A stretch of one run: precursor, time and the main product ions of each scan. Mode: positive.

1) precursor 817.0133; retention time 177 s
peaks <- data.frame(mz = c(419.0039, 421.0011, 422.9988, 420.0068, 422.0050, 221.0197, 238.9854, 240.9826),
  intensity = c(100.0, 82.0, 20.9, 13.6, 11.5, 10.0, 9.3, 5.1))

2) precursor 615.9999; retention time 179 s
peaks <- data.frame(mz = c(163.0153, 326.9683, 290.9958, 236.9772, 165.0123, 309.0060, 198.9945, 127.0395, 158.9960, 218.9829),
  intensity = c(100.0, 45.1, 44.3, 31.0, 27.9, 26.4, 25.8, 22.4, 22.3, 20.8))

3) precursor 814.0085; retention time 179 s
peaks <- data.frame(mz = c(419.0039, 421.0014, 420.0075, 221.0190, 238.9847, 422.9987, 422.0056, 240.9811),
  intensity = c(100.0, 59.5, 10.7, 8.8, 8.6, 6.3, 4.8, 3.1))

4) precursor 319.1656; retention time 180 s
peaks <- data.frame(mz = c(319.1655, 219.1132, 119.0604, 203.0948, 220.1174, 259.1268, 261.1487, 221.1021, 195.0931, 123.0796),
  intensity = c(100.0, 89.9, 20.2, 11.0, 9.1, 4.6, 4.6, 4.5, 4.2, 3.9))

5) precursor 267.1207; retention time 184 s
peaks <- data.frame(mz = c(204.1385, 176.1436, 122.0725, 106.0655, 120.0818, 144.0476, 209.0788, 123.0797, 222.1499, 205.1428),
  intensity = c(100.0, 51.6, 47.3, 17.6, 17.5, 16.9, 16.5, 15.6, 15.2, 12.4))

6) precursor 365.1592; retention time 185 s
peaks <- data.frame(mz = c(363.1629, 305.1581, 347.1617, 306.1584, 247.1091),
  intensity = c(100.0, 34.7, 8.8, 8.7, 6.4))

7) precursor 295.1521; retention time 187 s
peaks <- data.frame(mz = c(180.1017, 237.1112, 295.1543, 123.0806, 197.1265, 279.1697, 261.0717, 279.0806, 179.0280, 117.0687),
  intensity = c(100.0, 65.7, 46.3, 43.2, 26.1, 22.1, 22.0, 17.6, 17.2, 14.7))

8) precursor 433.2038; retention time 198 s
peaks <- data.frame(mz = c(433.2054, 431.2261, 129.1010, 116.0706, 283.1278, 173.1258, 270.1070, 181.0972, 195.1003, 227.1146),
  intensity = c(100.0, 6.1, 5.5, 5.2, 4.7, 4.5, 4.5, 4.4, 4.4, 4.2))

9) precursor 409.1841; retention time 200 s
peaks <- data.frame(mz = c(407.1887, 349.1830, 350.1852),
  intensity = c(100.0, 41.8, 4.0))

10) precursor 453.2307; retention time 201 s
peaks <- data.frame(mz = c(435.2198, 453.2307, 436.2239, 451.2167, 267.1213, 437.2326, 120.0827, 129.1004),
  intensity = c(100.0, 100.0, 23.1, 7.0, 5.4, 5.2, 4.0, 3.5))

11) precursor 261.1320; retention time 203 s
peaks <- data.frame(mz = c(216.0769, 189.0671, 259.0827, 261.1323, 231.0905, 217.0809, 161.0703, 143.0591, 204.0800, 190.0699),
  intensity = c(100.0, 35.8, 32.4, 31.1, 15.9, 15.8, 8.6, 7.2, 7.2, 6.0))

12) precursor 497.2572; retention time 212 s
peaks <- data.frame(mz = c(497.2555, 479.2475, 480.2509, 267.1203, 495.2397, 265.1063, 267.1562, 251.1255, 173.1280, 295.1148),
  intensity = c(100.0, 70.7, 16.7, 14.5, 12.8, 8.7, 8.4, 8.2, 7.5, 6.0))

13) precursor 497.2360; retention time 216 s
peaks <- data.frame(mz = c(497.2370, 495.2416, 437.2325, 110.0724, 180.1014, 267.1265, 123.0791, 229.1555, 281.1385, 253.1364),
  intensity = c(100.0, 36.0, 3.9, 2.4, 2.0, 1.9, 1.8, 1.7, 1.6, 1.6))

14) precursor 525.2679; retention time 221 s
peaks <- data.frame(mz = c(412.1832, 306.1446, 349.1528, 377.1472, 523.2724, 223.1088, 413.1877, 220.1097, 307.1306, 126.0552),
  intensity = c(100.0, 37.7, 33.1, 19.3, 17.8, 17.2, 16.6, 16.1, 14.1, 13.5))

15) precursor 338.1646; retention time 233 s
peaks <- data.frame(mz = c(295.1495, 195.0913, 209.0798, 304.1823, 233.0721, 296.1494, 124.0800, 181.0867, 120.0820, 139.0677),
  intensity = c(100.0, 76.1, 72.0, 41.7, 38.4, 37.5, 27.8, 27.6, 26.6, 26.2))

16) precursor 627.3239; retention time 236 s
peaks <- data.frame(mz = c(627.3240, 569.3170, 624.0380, 570.3238, 180.1044, 341.1583, 182.0814, 209.0808, 181.0876, 542.0152),
  intensity = c(100.0, 6.5, 5.4, 2.2, 1.3, 0.9, 0.9, 0.8, 0.8, 0.7))

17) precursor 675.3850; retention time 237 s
peaks <- data.frame(mz = c(673.3463, 133.0868, 89.0610, 177.1144, 155.0712),
  intensity = c(100.0, 12.4, 8.2, 6.9, 6.6))

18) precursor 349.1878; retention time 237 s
peaks <- data.frame(mz = c(349.1880, 347.1768, 180.1019, 331.1784, 111.0446, 87.0443, 163.0758, 193.0641, 165.0882, 145.0244),
  intensity = c(100.0, 66.1, 52.3, 42.4, 42.0, 41.1, 40.4, 37.4, 33.0, 32.1))

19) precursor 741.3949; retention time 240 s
peaks <- data.frame(mz = c(741.3945),
  intensity = c(100.0))

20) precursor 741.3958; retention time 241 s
peaks <- data.frame(mz = c(741.3954, 133.0862),
  intensity = c(100.0, 0.6))

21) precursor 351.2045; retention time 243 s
peaks <- data.frame(mz = c(89.0610, 180.1025, 133.0858, 349.1883, 293.1390, 177.1154, 138.0930, 193.0868, 233.1738, 126.0929),
  intensity = c(100.0, 41.6, 39.8, 38.7, 27.9, 27.7, 26.3, 14.4, 13.0, 12.1))

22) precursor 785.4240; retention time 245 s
peaks <- data.frame(mz = c(785.4230),
  intensity = c(100.0))

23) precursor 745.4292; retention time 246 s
peaks <- data.frame(mz = c(745.4290),
  intensity = c(100.0))

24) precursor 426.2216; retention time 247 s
peaks <- data.frame(mz = c(426.2209, 423.7128, 423.2148, 391.1995, 99.0462, 89.0620, 349.1869, 393.2145, 347.1718, 277.1008),
  intensity = c(100.0, 5.8, 5.6, 4.1, 3.5, 3.5, 3.3, 3.2, 2.9, 2.8))

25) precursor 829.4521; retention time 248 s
peaks <- data.frame(mz = c(829.4523, 133.0877),
  intensity = c(100.0, 1.0))

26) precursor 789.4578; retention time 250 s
peaks <- data.frame(mz = c(789.4576, 786.4346),
  intensity = c(100.0, 0.6))

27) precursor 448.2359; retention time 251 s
peaks <- data.frame(mz = c(448.2353, 445.2264, 445.7294, 391.1995, 435.2275, 233.0789, 302.1643, 99.0458, 347.1733, 89.0614),
  intensity = c(100.0, 5.7, 5.7, 3.4, 3.1, 2.6, 2.6, 2.5, 2.3, 2.2))

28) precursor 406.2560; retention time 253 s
peaks <- data.frame(mz = c(89.0617, 133.0886, 73.0305, 102.0694, 80.0564, 87.0465, 124.0827, 177.1156, 134.0921, 117.0936),
  intensity = c(100.0, 70.1, 30.2, 25.5, 15.1, 14.5, 13.8, 13.3, 4.1, 3.6))

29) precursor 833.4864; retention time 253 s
peaks <- data.frame(mz = c(833.4864, 133.0882, 830.4623),
  intensity = c(100.0, 0.9, 0.6))

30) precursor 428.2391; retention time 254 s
peaks <- data.frame(mz = c(428.2392, 133.0894, 89.0619, 425.7310, 425.2291, 233.0757, 177.1157, 277.1024, 426.2284, 301.1222),
  intensity = c(100.0, 8.8, 7.9, 7.7, 7.4, 5.0, 4.7, 3.7, 3.1, 3.0))

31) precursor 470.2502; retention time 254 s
peaks <- data.frame(mz = c(470.2499, 467.2428, 347.1789, 467.7438, 89.0619, 99.0465, 435.2287, 437.2476, 393.2182, 133.0882),
  intensity = c(100.0, 5.8, 5.0, 4.2, 2.3, 2.2, 1.9, 1.8, 1.7, 1.6))

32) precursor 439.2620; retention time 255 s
peaks <- data.frame(mz = c(89.0617, 133.0888, 177.1163, 144.0798, 221.1438, 87.0466, 134.0919, 102.0698, 435.2310, 166.0937),
  intensity = c(100.0, 95.3, 48.0, 17.8, 11.2, 8.5, 7.2, 7.0, 6.2, 5.5))

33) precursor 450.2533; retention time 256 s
peaks <- data.frame(mz = c(450.2531, 447.2445, 447.7455, 89.0619, 133.0893, 177.1160, 448.2422, 233.0757, 251.0859, 277.1021),
  intensity = c(100.0, 9.2, 6.4, 4.8, 4.7, 2.9, 2.5, 2.0, 1.8, 1.5))

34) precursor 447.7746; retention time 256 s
peaks <- data.frame(mz = c(133.0885, 89.0621, 177.1163, 277.1017, 144.0798, 425.2278, 233.0742, 251.0864, 189.0494, 207.0585),
  intensity = c(100.0, 85.5, 56.9, 29.3, 28.5, 24.7, 23.2, 21.9, 20.7, 20.4))

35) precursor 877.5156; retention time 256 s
peaks <- data.frame(mz = c(877.5157, 133.0900, 89.0615, 874.4869),
  intensity = c(100.0, 0.8, 0.8, 0.6))

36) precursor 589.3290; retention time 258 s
peaks <- data.frame(mz = c(589.3241, 133.0888, 89.0619, 586.3149, 177.1164, 155.0739, 586.8167, 87.0462, 137.0622, 111.0464),
  intensity = c(100.0, 48.3, 36.5, 18.4, 12.7, 9.8, 9.7, 9.4, 8.6, 6.6))

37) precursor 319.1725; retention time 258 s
peaks <- data.frame(mz = c(148.0792, 166.0905, 194.0865, 134.0634, 149.0830, 176.0757, 207.0578, 124.0788, 233.0743, 189.0475),
  intensity = c(100.0, 68.5, 62.6, 17.1, 14.1, 13.3, 10.9, 10.4, 9.4, 9.4))

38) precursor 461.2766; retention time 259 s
peaks <- data.frame(mz = c(89.0621, 133.0892, 177.1166, 144.0806, 221.1438, 87.0462, 102.0698, 166.0927, 124.0838, 90.0651),
  intensity = c(100.0, 93.6, 56.9, 19.1, 10.6, 8.4, 7.2, 7.1, 7.0, 6.5))

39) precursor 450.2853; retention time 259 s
peaks <- data.frame(mz = c(89.0624, 133.0891, 102.0701, 73.0308, 177.1158, 124.0834, 80.0569, 87.0467, 134.0921, 155.1035),
  intensity = c(100.0, 89.5, 31.8, 28.6, 21.0, 20.3, 17.8, 12.0, 6.7, 5.5))

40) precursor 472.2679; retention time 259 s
peaks <- data.frame(mz = c(472.2674, 469.2596, 469.7604, 133.0892, 89.0621, 470.2580, 345.1853, 177.1169, 344.1805, 144.0804),
  intensity = c(100.0, 7.7, 4.6, 4.5, 3.9, 2.5, 2.4, 2.4, 1.7, 1.3))

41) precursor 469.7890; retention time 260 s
peaks <- data.frame(mz = c(344.1814, 345.1854, 343.1733, 285.1661, 133.0891, 468.2604, 89.0621, 177.1164, 144.0809, 271.1484),
  intensity = c(100.0, 24.7, 18.8, 18.1, 15.6, 13.3, 11.7, 9.0, 6.0, 4.8))

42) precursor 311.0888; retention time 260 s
peaks <- data.frame(mz = c(156.0807, 108.0473, 156.0153, 92.0521, 311.0883, 154.0650, 245.1096, 173.0627, 218.0284, 155.0726),
  intensity = c(100.0, 39.8, 34.4, 20.0, 13.6, 10.8, 10.3, 9.7, 8.1, 7.1))

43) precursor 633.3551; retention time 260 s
peaks <- data.frame(mz = c(633.3535, 630.3453, 630.8468, 344.1815, 631.3486, 343.1749, 133.0893, 89.0623, 437.2467, 393.2204),
  intensity = c(100.0, 16.1, 10.8, 8.8, 5.9, 4.8, 4.6, 3.7, 2.6, 2.0))

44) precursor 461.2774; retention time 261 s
peaks <- data.frame(mz = c(89.0621, 133.0894, 177.1169, 180.1069, 221.1450, 80.0577, 144.0793, 87.0460, 391.2039, 334.1468),
  intensity = c(100.0, 92.4, 62.4, 26.1, 15.1, 15.0, 11.5, 11.5, 10.7, 8.7))

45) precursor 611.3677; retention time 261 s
peaks <- data.frame(mz = c(133.0896, 89.0621, 177.1165, 468.2574, 343.1750, 608.3293, 344.1809, 155.0744, 466.2427, 87.0467),
  intensity = c(100.0, 62.7, 33.5, 20.2, 18.5, 16.5, 16.4, 16.4, 15.8, 15.6))

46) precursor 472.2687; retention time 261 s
peaks <- data.frame(mz = c(345.1849, 133.0893, 344.1805, 89.0623, 472.2682, 346.1870, 102.0707, 469.2631, 124.0840, 177.1164),
  intensity = c(100.0, 63.3, 55.0, 53.7, 33.1, 23.2, 17.8, 15.0, 14.4, 14.4))

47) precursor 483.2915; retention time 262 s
peaks <- data.frame(mz = c(133.0895, 89.0624, 177.1168, 361.1966, 144.0806, 221.1446, 87.0463, 166.0948, 102.0712, 124.0835),
  intensity = c(100.0, 80.7, 46.9, 19.0, 18.3, 12.6, 7.9, 7.4, 7.2, 6.7))

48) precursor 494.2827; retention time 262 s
peaks <- data.frame(mz = c(494.2823, 491.2733, 133.0896, 491.7754, 89.0622, 177.1170, 492.2736, 144.0812, 492.7726, 221.1438),
  intensity = c(100.0, 5.1, 4.1, 3.9, 3.3, 2.3, 2.0, 1.6, 0.9, 0.8))

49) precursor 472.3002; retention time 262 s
peaks <- data.frame(mz = c(133.0894, 89.0622, 345.1852, 344.1814, 102.0704, 73.0309, 124.0837, 177.1164, 346.1885, 182.0967),
  intensity = c(100.0, 98.2, 88.2, 50.0, 29.3, 27.4, 25.7, 23.3, 17.4, 16.0))

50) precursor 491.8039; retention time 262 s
peaks <- data.frame(mz = c(133.0894, 89.0622, 177.1162, 144.0816, 240.1190, 221.1422, 166.0930, 469.2621, 277.1056, 251.0880),
  intensity = c(100.0, 82.4, 53.7, 25.3, 18.3, 17.9, 17.8, 14.5, 13.3, 11.9))

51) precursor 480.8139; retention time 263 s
peaks <- data.frame(mz = c(133.0898, 89.0622, 177.1168, 144.0812, 221.1441, 479.2599, 87.0454, 102.0712, 166.0939, 361.1992),
  intensity = c(100.0, 99.9, 50.9, 19.6, 16.3, 12.3, 10.4, 9.0, 7.3, 7.3))

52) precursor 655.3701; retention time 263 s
peaks <- data.frame(mz = c(655.3687, 652.3598, 652.8619, 133.0898, 653.3621, 89.0622, 481.2740, 437.2484, 393.2201, 177.1172),
  intensity = c(100.0, 14.8, 9.2, 5.8, 5.1, 4.7, 2.6, 2.4, 2.4, 2.1))

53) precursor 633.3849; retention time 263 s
peaks <- data.frame(mz = c(133.0897, 89.0623, 177.1171, 630.3449, 630.8495, 87.0460, 155.0758, 137.0628, 287.1562, 199.1036),
  intensity = c(100.0, 72.6, 36.5, 24.0, 16.8, 15.7, 15.1, 14.2, 13.0, 11.0))

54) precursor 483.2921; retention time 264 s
peaks <- data.frame(mz = c(361.1973, 133.0894, 89.0624, 359.2065, 177.1168, 196.1142, 180.1073, 345.1563, 362.2022, 182.0959),
  intensity = c(100.0, 42.9, 39.0, 28.1, 18.0, 17.7, 16.5, 15.3, 14.5, 11.9))

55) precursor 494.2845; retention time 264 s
peaks <- data.frame(mz = c(133.0897, 89.0625, 494.2832, 102.0707, 177.1164, 124.0845, 73.0307, 80.0570, 87.0468, 134.0934),
  intensity = c(100.0, 91.6, 58.7, 28.3, 27.8, 19.9, 18.7, 15.9, 12.1, 8.2))

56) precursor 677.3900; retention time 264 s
peaks <- data.frame(mz = c(677.3822, 674.3734, 674.8752, 133.0897, 675.3760, 89.0629, 177.1171, 481.2741, 675.8766, 437.2459),
  intensity = c(100.0, 16.8, 10.7, 5.9, 5.0, 4.0, 2.4, 2.0, 2.0, 1.8))

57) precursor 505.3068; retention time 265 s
peaks <- data.frame(mz = c(133.0899, 89.0627, 177.1180, 144.0813, 221.1444, 87.0475, 124.0840, 102.0707, 166.0935, 178.1206),
  intensity = c(100.0, 88.7, 52.7, 25.0, 10.5, 9.5, 8.9, 8.6, 8.1, 6.8))

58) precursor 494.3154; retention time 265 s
peaks <- data.frame(mz = c(133.0901, 89.0628, 102.0710, 177.1177, 124.0840, 80.0571, 73.0305, 87.0470, 491.2782, 134.0929),
  intensity = c(100.0, 86.7, 30.9, 29.6, 20.7, 20.6, 19.5, 13.0, 9.4, 7.8))

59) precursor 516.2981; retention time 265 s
peaks <- data.frame(mz = c(516.2981, 513.2894, 133.0901, 373.1862, 89.0625, 177.1174, 513.7895, 514.2903, 144.0812, 391.2003),
  intensity = c(100.0, 3.8, 3.7, 3.7, 3.6, 2.8, 2.7, 1.8, 1.6, 1.5))

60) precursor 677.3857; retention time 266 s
peaks <- data.frame(mz = c(677.3837, 674.3745, 674.8769, 133.0898, 89.0628, 675.3783, 177.1176, 481.2757, 437.2490, 525.3033),
  intensity = c(100.0, 13.0, 8.6, 8.6, 5.6, 4.7, 3.5, 2.9, 2.4, 2.0))

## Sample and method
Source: Homo sapiens
Instrument: maXis
Preparation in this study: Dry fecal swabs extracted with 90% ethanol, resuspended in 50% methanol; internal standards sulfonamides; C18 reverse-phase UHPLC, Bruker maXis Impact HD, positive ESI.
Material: feces (swab extract)
Extract: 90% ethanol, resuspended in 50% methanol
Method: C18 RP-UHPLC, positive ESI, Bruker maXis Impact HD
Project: feeding study
MassIVE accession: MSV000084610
